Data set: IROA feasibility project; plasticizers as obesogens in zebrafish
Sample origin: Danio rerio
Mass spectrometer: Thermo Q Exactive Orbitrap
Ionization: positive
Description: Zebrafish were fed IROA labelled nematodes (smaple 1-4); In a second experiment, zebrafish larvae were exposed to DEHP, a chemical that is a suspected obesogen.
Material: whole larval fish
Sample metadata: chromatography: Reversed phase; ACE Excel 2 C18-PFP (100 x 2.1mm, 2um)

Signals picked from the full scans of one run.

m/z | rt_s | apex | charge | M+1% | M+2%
185.153 | 778 | 8.8e4 | - | - | -
263.237 | 778 | 7.4e4 | 1 | 17 | -
484.383 | 778 | 1.1e5 | 1 | 27 | -
656.491 | 778 | 5.2e4 | - | - | -
141.071 | 778 | 3.8e4 | - | - | -
233.210 | 779 | 2.8e5 | 1 | 13 | -
250.238 | 779 | 8.6e4 | 1 | 13 | -
89.506 | 779 | 6.1e4 | - | - | -
215.163 | 779 | 5.7e4 | - | - | -
127.111 | 779 | 4.3e4 | - | - | -
241.107 | 780 | 8.0e4 | 1 | 17 | -
200.201 | 780 | 4.2e4 | - | - | -
233.190 | 781 | 1.1e5 | 1 | 19 | -
441.362 | 781 | 4.5e4 | 1 | 20 | -
440.358 | 782 | 1.7e5 | - | - | -
227.200 | 782 | 7.5e4 | - | - | -
79.018 | 782 | 1.2e5 | - | - | -
378.212 | 782 | 5.0e4 | 1 | 23 | -
568.339 | 782 | 5.1e4 | 1 | 38 | -
256.263 | 782 | 5.0e4 | 1 | 21 | -
104.107 | 783 | 6.8e4 | - | - | -
223.169 | 783 | 5.0e4 | - | - | -
281.173 | 783 | 7.3e4 | 1 | 18 | -
89.507 | 784 | 5.9e4 | - | - | -
396.332 | 784 | 2.3e5 | 1 | 24 | 4
401.287 | 785 | 8.0e4 | 1 | 24 | -
307.188 | 785 | 5.9e4 | - | - | -
379.304 | 785 | 5.1e4 | 1 | 24 | -
197.190 | 785 | 7.0e4 | - | - | -
252.196 | 786 | 5.1e4 | - | - | -
179.106 | 786 | 3.1e5 | 1 | 12 | -
141.091 | 788 | 5.6e4 | - | - | -
213.185 | 788 | 5.4e4 | - | - | -
352.304 | 788 | 2.7e5 | 1 | 18 | 3
335.278 | 788 | 1.5e5 | - | - | -
357.261 | 788 | 1.1e5 | - | - | -
317.171 | 789 | 1.5e5 | 1 | 19 | -
295.191 | 789 | 3.0e5 | 1 | 18 | -
214.253 | 789 | 1.2e5 | - | - | -
79.018 | 789 | 1.1e5 | - | - | -
217.122 | 789 | 1.0e5 | 1 | 16 | -
197.154 | 789 | 1.6e5 | 1 | 14 | -
308.279 | 790 | 2.5e5 | 1 | 19 | -
484.385 | 790 | 6.2e4 | 1 | 30 | -
313.234 | 790 | 2.0e5 | 1 | 20 | -
291.252 | 790 | 1.9e5 | 1 | 18 | -
79.018 | 791 | 1.1e5 | - | - | -
163.075 | 792 | 5.7e4 | - | - | -
221.117 | 792 | 5.2e4 | - | - | -
105.033 | 792 | 3.9e4 | - | - | -
440.357 | 793 | 1.0e5 | 1 | 24 | -
253.179 | 793 | 7.9e4 | 1 | 16 | -
782.564 | 793 | 2.0e5 | - | - | -
264.253 | 794 | 4.3e4 | 1 | 20 | -
269.209 | 794 | 1.7e5 | 1 | 16 | -
107.049 | 794 | 6.4e4 | - | - | -
247.226 | 795 | 1.2e5 | 1 | 15 | -
205.122 | 795 | 7.7e4 | 1 | 15 | -
149.059 | 795 | 6.6e4 | - | - | -
82.022 | 795 | 3.9e4 | - | - | -
401.287 | 796 | 4.1e4 | 1 | 34 | -
396.332 | 796 | 1.4e5 | 1 | 21 | -
115.075 | 796 | 4.9e4 | - | - | -
193.122 | 796 | 4.1e4 | 1 | 15 | -
89.507 | 797 | 5.7e4 | - | - | -
259.189 | 798 | 7.9e4 | 1 | 16 | -
70.013 | 798 | 1.1e5 | - | - | -
367.172 | 798 | 4.5e4 | 1 | 22 | -
315.196 | 798 | 4.4e4 | 1 | 23 | -
82.022 | 799 | 3.9e4 | - | - | -
255.231 | 799 | 4.7e4 | - | - | -
352.304 | 800 | 1.5e5 | 1 | 20 | -
335.278 | 800 | 8.4e4 | 1 | 22 | -
357.261 | 800 | 6.1e4 | 1 | 19 | -
129.070 | 801 | 4.4e4 | - | - | -
193.122 | 801 | 4.3e4 | - | - | -
221.117 | 801 | 1.1e5 | 1 | 10 | -
89.506 | 801 | 5.3e4 | - | - | -
383.168 | 802 | 2.0e5 | 1 | 16 | -
378.212 | 802 | 7.1e4 | 1 | 21 | -
308.279 | 802 | 1.5e5 | 1 | 20 | -
313.234 | 802 | 1.3e5 | 1 | 19 | -
291.252 | 802 | 1.2e5 | 1 | 16 | -
289.154 | 803 | 4.1e4 | 1 | 19 | -
267.171 | 803 | 1.9e5 | 1 | 16 | -
178.568 | 804 | 1.2e5 | 2 | 19 | -
149.059 | 804 | 7.8e4 | - | - | -
121.028 | 804 | 4.3e4 | - | - | -
782.571 | 806 | 2.6e5 | - | - | -
200.201 | 807 | 1.2e5 | 1 | 11 | -
782.563 | 807 | 2.8e5 | - | - | -
396.332 | 808 | 1.2e5 | 1 | 23 | -
378.212 | 808 | 7.6e4 | 1 | 18 | -
383.168 | 808 | 4.1e4 | 1 | 25 | -
301.215 | 808 | 8.6e4 | 1 | 19 | -
90.507 | 808 | 3.8e4 | - | - | -
182.190 | 809 | 4.2e4 | - | - | -
269.209 | 809 | 1.6e5 | 1 | 15 | -
85.101 | 809 | 4.0e4 | - | - | -
247.226 | 810 | 8.3e4 | - | - | -
79.018 | 811 | 8.7e4 | - | - | -
167.143 | 811 | 4.9e4 | 1 | 17 | -
185.153 | 811 | 1.0e5 | 1 | 12 | -
70.013 | 811 | 7.8e4 | - | - | -
357.260 | 811 | 2.3e5 | 1 | 17 | -
249.184 | 811 | 8.7e4 | 1 | 15 | -
335.278 | 812 | 2.8e5 | 1 | 20 | -
355.223 | 812 | 5.5e4 | 1 | 16 | -
79.018 | 812 | 7.7e4 | - | - | -
211.169 | 812 | 4.0e4 | - | - | -
155.070 | 814 | 6.9e4 | - | - | -
70.013 | 814 | 8.2e4 | - | - | -
79.018 | 814 | 7.7e4 | - | - | -
89.507 | 814 | 5.2e4 | - | - | -
149.059 | 815 | 1.4e5 | 1 | 12 | -
336.310 | 815 | 4.5e4 | 1 | 21 | -
332.148 | 815 | 4.0e4 | 1 | 22 | -
315.122 | 815 | 5.6e4 | 1 | 25 | -
251.124 | 815 | 4.0e4 | - | - | -
322.295 | 815 | 3.9e4 | 1 | 25 | -
282.279 | 815 | 8.3e4 | 1 | 18 | -
229.143 | 815 | 7.9e4 | - | - | -
322.271 | 815 | 7.4e4 | 1 | 20 | -
228.269 | 816 | 2.0e5 | 1 | 17 | -
428.890 | 816 | 4.4e4 | - | - | -
366.320 | 816 | 3.9e4 | 1 | 18 | -
430.889 | 816 | 8.8e4 | 1 | 11 | 84
199.169 | 816 | 1.6e5 | 1 | 14 | -
181.159 | 816 | 4.8e4 | 1 | 15 | -
444.306 | 817 | 1.9e5 | 1 | 21 | 5
437.205 | 817 | 7.6e4 | 1 | 19 | -
430.292 | 817 | 6.6e4 | 1 | 20 | -
457.305 | 818 | 8.0e4 | 1 | 23 | -
499.313 | 818 | 5.3e4 | 1 | 25 | -
271.227 | 818 | 9.0e4 | 1 | 20 | -
324.286 | 818 | 2.2e5 | 1 | 21 | -
264.253 | 820 | 1.3e5 | 1 | 16 | -
79.018 | 820 | 7.5e4 | - | - | -
153.127 | 821 | 3.9e4 | - | - | -
170.097 | 822 | 7.2e4 | - | - | -
159.138 | 822 | 3.8e4 | - | - | -
70.013 | 822 | 7.4e4 | - | - | -
251.128 | 822 | 6.2e4 | 1 | 11 | -
258.279 | 823 | 2.5e5 | 1 | 18 | -
81.521 | 823 | 3.0e5 | - | - | -
282.279 | 823 | 7.9e4 | 1 | 17 | -
322.271 | 824 | 6.8e4 | 1 | 24 | -
240.232 | 824 | 1.1e5 | 1 | 21 | -
90.507 | 824 | 4.3e4 | - | - | -
79.018 | 824 | 6.9e4 | - | - | -
211.206 | 824 | 4.9e4 | 1 | 15 | -
84.058 | 826 | 3.8e4 | - | - | -
117.070 | 826 | 4.4e4 | - | - | -
297.241 | 826 | 9.1e4 | 1 | 20 | -
319.223 | 826 | 5.5e4 | 1 | 18 | -
255.231 | 827 | 4.3e4 | - | - | -
81.521 | 828 | 2.8e5 | - | - | -
251.069 | 828 | 2.2e5 | 1 | 18 | -
325.144 | 828 | 1.3e5 | 1 | 20 | -
370.200 | 828 | 7.7e4 | 1 | 22 | -
197.096 | 828 | 6.9e4 | 1 | 18 | -
267.194 | 828 | 7.4e4 | 1 | 15 | -
79.018 | 828 | 7.1e4 | - | - | -
84.058 | 828 | 4.1e4 | - | - | -
221.117 | 829 | 7.0e4 | 1 | 15 | -
277.178 | 829 | 4.0e4 | 1 | 25 | -
219.174 | 830 | 8.8e4 | 1 | 15 | -
237.185 | 830 | 5.2e4 | 1 | 19 | -
81.521 | 831 | 2.7e5 | - | - | -
271.227 | 831 | 7.1e4 | 1 | 16 | -
260.201 | 831 | 4.8e4 | - | - | -
84.058 | 833 | 3.9e4 | - | - | -
81.521 | 833 | 2.4e5 | - | - | -
427.068 | 834 | 6.9e4 | - | - | -
414.090 | 834 | 6.7e4 | 1 | 29 | -
420.154 | 834 | 6.4e4 | 1 | 38 | 24
445.254 | 834 | 1.2e5 | 1 | 28 | -
167.055 | 834 | 1.1e5 | - | - | -
190.071 | 834 | 9.9e4 | - | - | -
406.138 | 834 | 8.1e4 | 1 | 37 | 24
149.045 | 834 | 6.7e4 | - | - | -
297.082 | 834 | 1.8e5 | 1 | 25 | 17
223.063 | 834 | 1.5e5 | - | - | -
405.262 | 834 | 7.3e4 | 1 | 24 | -
299.257 | 835 | 4.4e4 | - | - | -
321.239 | 835 | 5.1e4 | - | - | -
221.153 | 835 | 4.7e4 | 1 | 18 | -
271.227 | 836 | 6.0e4 | - | - | -
281.247 | 836 | 5.6e4 | 1 | 20 | -
89.507 | 836 | 4.2e4 | - | - | -
255.231 | 838 | 6.9e4 | 1 | 15 | -
377.265 | 838 | 5.4e4 | 1 | 24 | -
355.283 | 838 | 3.9e4 | - | - | -
237.185 | 838 | 5.0e4 | - | - | -
327.250 | 838 | 5.3e4 | 1 | 21 | -
272.257 | 838 | 4.3e4 | - | - | -
322.294 | 839 | 6.0e4 | 1 | 25 | -
305.267 | 839 | 5.6e4 | 1 | 23 | -
349.270 | 839 | 4.1e4 | 1 | 25 | -
225.221 | 840 | 4.8e4 | 1 | 17 | -
